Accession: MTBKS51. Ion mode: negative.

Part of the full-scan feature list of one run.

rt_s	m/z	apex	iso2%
198	343.067	1.5e2	-
202	1038.112	5.6e2	41
202	591.017	3.6e2	-
202	642.981	7.7e1	-
203	494.086	4.8e3	-
203	492.770	3.2e3	-
203	985.203	2.3e3	36
203	492.618	1.5e3	-
203	428.097	9.9e2	14
203	492.430	2.9e2	-
203	1531.220	2.1e2	104
203	1009.171	1.9e2	-
203	1023.149	1.2e2	-
203	1478.300	1.0e2	-
203	1008.190	9.6e1	-
203	1042.131	7.5e1	-
203	1480.311	6.1e1	-
203	248.847	5.9e1	-
203	1011.168	5.8e1	-
203	1031.269	5.5e1	-
203	572.054	6.0e2	25
203	1136.084	8.0e1	55
204	940.153	9.7e2	31
204	496.103	2.8e2	-
204	860.201	1.8e2	-
204	962.140	9.2e1	-
204	448.047	2.1e3	-
204	449.037	1.3e3	-
204	993.069	2.1e2	-
204	815.148	2.1e2	-
204	895.107	1.5e2	-
204	948.020	1.2e2	-
204	527.003	1.1e2	-
204	995.063	9.7e1	-
204	964.122	9.3e1	-
204	389.074	9.2e1	-
204	1442.134	6.3e1	-
204	978.097	5.7e1	-
204	481.046	5.2e1	-
205	390.069	8.7e1	-
205	545.966	1.2e2	-
207	223.057	4.6e2	-
207	417.097	4.2e2	-
210	267.087	6.0e1	-
212	388.069	5.9e2	-
213	624.137	2.1e2	22
213	446.106	1.5e2	-
213	755.199	1.3e2	-
214	191.032	6.2e1	-
216	609.138	1.6e2	-
218	315.027	6.0e1	-
221	381.168	5.1e1	-
222	508.092	5.8e2	-
223	351.117	8.8e1	-
224	1133.296	9.2e1	-
224	775.172	6.7e1	-
224	792.114	6.6e1	-
225	739.196	5.2e3	9
225	839.126	1.9e2	-
225	742.219	1.1e2	-
225	1085.285	2.8e2	-
225	857.136	5.1e1	-
228	434.053	1.1e3	18
228	452.052	8.7e1	-
228	450.050	5.6e2	-
229	422.051	7.8e2	-
230	531.038	2.1e2	-
230	793.204	5.8e1	-
230	385.084	4.8e3	-
230	386.106	2.0e3	-
230	223.053	1.4e3	-
230	771.222	8.6e2	-
230	824.135	7.5e2	19
230	247.057	7.3e2	-
230	1210.256	5.8e2	40
230	387.118	4.8e2	-
230	206.053	3.0e2	-
230	325.090	2.4e2	-
230	1597.383	1.5e2	-
230	421.086	1.4e2	-
230	295.081	1.4e2	-
230	795.184	1.2e2	-
230	875.143	6.7e1	-
230	367.098	6.6e1	-
230	861.109	6.5e1	-
230	809.190	6.3e1	-
230	807.215	6.0e1	-
230	400.098	5.4e1	-
230	485.037	5.3e1	-
230	237.071	5.2e1	-
231	190.022	3.9e2	-
231	871.151	3.6e2	-
231	265.069	2.8e2	-
231	769.212	2.6e2	-
231	224.063	2.3e2	-
231	164.045	2.2e2	-
231	607.156	1.6e2	-
231	221.079	8.9e1	-
231	473.085	8.3e1	-
231	179.069	7.9e1	-
